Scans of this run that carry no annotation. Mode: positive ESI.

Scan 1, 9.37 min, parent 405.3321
- 405.3311	100
- 339.2213	28
- 403.3133	13
- 321.2086	13
- 163.0831	12
- 317.8695	12
- 215.9088	11
- 195.0582	11
- 239.0334	10
- 345.1892	10
- 215.0422	10
- 256.1774	10
- 171.0081	9
- 191.1360	9
- 130.9607	9
- 213.0762	9
- 223.0437	9
- 287.2829	9

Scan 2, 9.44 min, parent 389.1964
- 189.0067	100
- 174.9884	75
- 184.9853	74
- 181.0116	65
- 148.9883	52
- 131.0030	50
- 185.0126	49
- 170.9927	43
- 154.9994	38
- 169.0133	38
- 187.0046	37
- 199.0005	37
- 200.9996	36
- 237.0389	35
- 176.9959	35
- 153.9900	35
- 263.0537	34
- 179.0143	32

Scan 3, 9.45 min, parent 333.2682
- 107.0821	100
- 135.1139	86
- 121.0980	61
- 147.1124	59
- 333.2670	57
- 119.0824	56
- 133.0980	53
- 149.1269	51
- 105.0672	51
- 235.1591	50
- 95.0824	39
- 93.0692	38
- 205.1885	32
- 131.0839	32
- 109.1002	31
- 163.1436	31
- 91.0512	31
- 129.0675	30

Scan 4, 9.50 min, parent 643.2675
- 643.2670	100
- 623.2900	9
- 375.1555	4
- 621.2979	4
- 109.0204	4
- 154.0057	3
- 391.1339	3
- 428.6926	3
- 149.0948	3
- 149.9820	3
- 409.9138	3
- 458.7768	3
- 396.2264	3
- 435.1548	3
- 146.9739	3
- 171.1113	3
- 209.1497	3
- 576.6497	3

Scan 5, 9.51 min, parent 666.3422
- 621.2864	100
- 622.0037	65
- 622.2903	39
- 623.2904	17
- 162.0931	10
- 623.0061	10
- 565.2277	9
- 433.1326	8
- 517.9263	8
- 184.0691	7
- 359.1796	7
- 421.3044	7
- 599.8746	7
- 455.9732	7
- 227.0434	7
- 621.3623	7
- 203.1254	6
- 479.5360	6

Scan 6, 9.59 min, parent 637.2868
- 581.2271	100
- 337.0145	44
- 582.2286	41
- 637.2819	37
- 525.1647	37
- 393.0740	32
- 394.0789	14
- 469.1008	13
- 526.1693	11
- 583.2299	8
- 351.1610	7
- 147.1149	6
- 123.1124	5
- 336.8014	5
- 151.0226	5
- 311.1819	5
- 370.1953	5
- 255.0749	4

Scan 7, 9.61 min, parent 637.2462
- 581.1887	100
- 525.1318	37
- 393.0498	36
- 336.9915	31
- 582.1903	30
- 637.2454	27
- 526.1331	8
- 469.0750	8
- 147.1039	7
- 239.0240	6
- 583.1920	6
- 337.9940	5
- 394.0523	5
- 162.9996	4
- 295.0819	4
- 148.1063	2

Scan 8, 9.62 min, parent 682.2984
- 582.1917	100
- 638.2480	71
- 583.1930	63
- 581.1878	51
- 526.1305	49
- 637.2429	49
- 639.2484	32
- 393.0503	27
- 525.1293	22
- 336.9913	20
- 395.0490	16
- 394.0526	15
- 682.3032	11
- 337.9976	9
- 147.1011	9
- 583.3155	8
- 469.0766	7
- 640.2562	7

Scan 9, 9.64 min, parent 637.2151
- 581.1592	100
- 393.0297	39
- 336.9756	37
- 525.1044	35
- 582.1620	32
- 637.2132	29
- 147.0957	8
- 526.1073	8
- 469.0490	7
- 394.0327	7
- 583.1633	6
- 239.0121	5
- 337.9779	5
- 295.0672	2
- 527.1095	2

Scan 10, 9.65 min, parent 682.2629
- 582.1613	100
- 638.2153	64
- 581.1579	57
- 583.1645	40
- 637.2104	31
- 639.2165	28
- 526.1063	22
- 525.1036	19
- 393.0291	18
- 336.9731	17
- 394.0323	9
- 147.0947	8
- 337.9786	7
- 527.1094	7
- 584.1639	6
- 395.0356	6
- 295.0675	5
- 640.2228	4

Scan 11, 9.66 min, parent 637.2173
- 581.1606	100
- 393.0305	45
- 336.9764	41
- 525.1049	40
- 582.1628	32
- 637.2149	32
- 526.1080	10
- 147.0961	10
- 469.0493	8
- 394.0324	7
- 239.0120	6
- 583.1648	6
- 337.9788	5
- 295.0668	3

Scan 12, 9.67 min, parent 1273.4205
- 637.2140	100
- 581.1586	37
- 638.2164	34
- 582.1606	11
- 639.2191	8
- 525.1039	4
- 583.1644	3

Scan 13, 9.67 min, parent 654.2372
- 581.1590	100
- 637.2130	64
- 582.1607	30
- 525.1037	27
- 393.0294	23
- 638.2158	21
- 336.9752	13
- 526.1077	8
- 583.1629	6
- 639.2194	5
- 394.0326	5
- 147.0960	5
- 469.0476	4
- 239.0122	3
- 337.9780	3

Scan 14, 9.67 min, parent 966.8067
- 637.2127	100
- 659.1918	89
- 581.1580	73
- 638.2156	41
- 660.1946	34
- 582.1609	19
- 639.2187	12
- 525.1061	12
- 661.1957	11
- 393.0292	10
- 583.1644	6
- 336.9741	4
- 677.2087	3
- 581.2531	3
- 526.1079	3
- 662.2003	3
- 640.2167	2
- 659.3301	2

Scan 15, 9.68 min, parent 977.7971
- 659.1915	100
- 660.1947	43
- 637.2115	16
- 661.1974	9
- 638.2160	8
- 581.1589	8
- 662.1983	2
- 639.2179	2
- 582.1655	2

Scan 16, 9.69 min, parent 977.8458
- 659.2238	100
- 660.2269	41
- 637.2445	22
- 661.2287	11
- 581.1887	8
- 638.2495	7
- 582.1900	6
- 662.2203	2
- 659.3111	2
- 639.2513	2
- 677.2357	2
- 659.3880	2

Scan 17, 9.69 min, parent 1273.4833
- 637.2456	100
- 581.1872	46
- 638.2433	36
- 582.1895	14
- 525.1285	10
- 659.2247	7
- 393.0471	6
- 660.2169	6
- 639.2485	6
- 640.2540	6
- 581.2563	4
- 336.9828	3
- 469.0806	3
- 637.3589	3
- 569.5605	3
- 572.1202	3
- 661.2295	3
- 507.5411	3

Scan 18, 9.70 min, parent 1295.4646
- 659.2257	100
- 660.2269	32
- 637.2435	17
- 661.2280	16
- 677.2233	5
- 581.1838	4
- 654.2637	4
- 1199.6650	3
- 658.4265	3
- 1116.6925	3
- 204.0640	3
- 516.9657	3
- 638.2401	3
- 662.2305	3
- 680.2811	3
- 452.7297	3
- 653.8646	3
- 790.3623	3

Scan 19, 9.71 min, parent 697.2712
- 659.2246	100
- 581.1862	17
- 660.2299	15
- 637.2505	11
- 582.1863	7
- 525.1304	6
- 638.2421	5
- 677.2341	4
- 469.0639	4
- 393.0410	4
- 583.1919	3
- 146.0561	3
- 584.1974	3
- 186.8857	3
- 164.9161	3
- 349.0718	3
- 157.9713	3
- 455.9369	3

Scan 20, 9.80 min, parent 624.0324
- 622.0287	100
- 540.0049	13
- 477.9871	6
- 558.0151	4
- 393.9685	4
- 475.9931	3
- 455.9854	3
- 415.9717	2
- 413.9757	2

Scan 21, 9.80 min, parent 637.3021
- 581.2396	100
- 525.1743	36
- 393.0839	33
- 337.1551	29
- 225.0276	26
- 394.0891	26
- 582.2476	23
- 337.0225	18
- 338.1530	16
- 239.0458	15
- 237.0278	14
- 485.4213	14
- 522.8738	12
- 281.0923	12
- 297.1215	12
- 172.0470	11
- 526.1807	11
- 253.1134	10

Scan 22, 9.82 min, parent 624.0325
- 622.0289	100
- 540.0048	15
- 477.9886	7
- 558.0148	5
- 475.9921	4
- 393.9702	4
- 331.9534	3
- 455.9872	3
- 624.0327	3
- 413.9748	3
- 415.9718	3

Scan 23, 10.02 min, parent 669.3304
- 622.0267	100
- 369.1835	94
- 623.0292	53
- 181.0250	48
- 614.2678	34
- 669.3264	33
- 613.2598	28
- 301.1527	24
- 667.3989	21
- 389.3309	19
- 622.4029	18
- 477.9885	18
- 557.2054	17
- 455.9833	17
- 484.5459	17
- 241.0692	16
- 286.9160	16
- 131.0877	16

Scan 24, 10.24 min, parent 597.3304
- 597.3268	100
- 595.4702	14
- 179.1026	14
- 323.2267	12
- 237.2205	12
- 317.0903	12
- 223.0971	11
- 271.0310	11
- 123.1131	11
- 286.9191	11
- 128.8555	10
- 259.1767	10
- 177.1606	10
- 284.8119	10
- 284.2787	10
- 288.9056	10
- 139.0755	10
- 375.2502	10

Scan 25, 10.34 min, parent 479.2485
- 479.2491	100
- 357.1931	13
- 375.2004	11
- 339.1830	10
- 477.3059	10
- 185.1256	10
- 391.2990	10
- 265.1238	9
- 155.9758	9
- 194.0749	9
- 464.0486	9
- 98.0616	9
- 358.1999	9
- 227.1207	9
- 324.2290	9
- 337.1725	8
- 97.0975	8
- 189.1171	8

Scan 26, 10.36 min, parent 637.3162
- 353.1745	100
- 581.2529	29
- 637.3120	24
- 165.0237	21
- 229.0895	21
- 354.1752	18
- 168.0566	16
- 582.2209	16
- 298.1149	14
- 184.0631	12
- 338.1683	11
- 241.0506	11
- 239.0696	10
- 583.2362	10
- 630.7230	9
- 175.0281	9
- 165.1038	9
- 193.1512	9

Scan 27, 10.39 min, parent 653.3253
- 653.3286	100
- 597.2667	15
- 353.1844	10
- 215.1369	8
- 599.2766	8
- 367.2043	8
- 638.3304	8
- 311.1379	8
- 311.1693	7
- 159.0758	7
- 385.2109	7
- 237.0676	7
- 227.0845	6
- 581.2711	6
- 493.2019	6
- 255.0738	6
- 251.0777	6
- 191.1748	6

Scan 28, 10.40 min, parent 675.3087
- 675.3075	100
- 310.1554	11
- 643.2678	11
- 198.0300	8
- 169.9988	8
- 360.0698	8
- 276.0080	7
- 605.2913	7
- 139.9972	7
- 218.8955	7
- 202.0286	6
- 260.1558	6
- 380.2952	6
- 383.1691	6
- 546.3324	6
- 672.4771	6
- 161.0895	6
- 415.3255	6

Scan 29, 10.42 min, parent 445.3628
- 445.3649	100
- 127.9951	7
- 97.9709	7
- 173.0156	7
- 366.7168	7
- 202.0207	7
- 186.0696	6
- 188.0515	6
- 270.9690	6
- 243.1723	6
- 389.2130	6
- 190.9986	6
- 169.0952	6
- 121.9601	6
- 159.0420	6
- 180.9937	6
- 314.3532	6
- 213.7965	6

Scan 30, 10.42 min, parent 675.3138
- 675.3154	100
- 169.9994	17
- 310.1566	14
- 367.1991	13
- 188.0188	12
- 135.1168	12
- 243.0793	11
- 183.9391	11
- 185.0055	11
- 300.1731	11
- 125.1016	11
- 184.0200	11
- 271.9056	11
- 231.0132	10
- 351.1310	10
- 401.2257	10
- 467.6831	10
- 530.8582	10

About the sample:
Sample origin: Homo sapiens
Instrument: maXis
Method: organic extract, maXis
Material: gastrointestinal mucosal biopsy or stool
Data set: Human dataset
MassIVE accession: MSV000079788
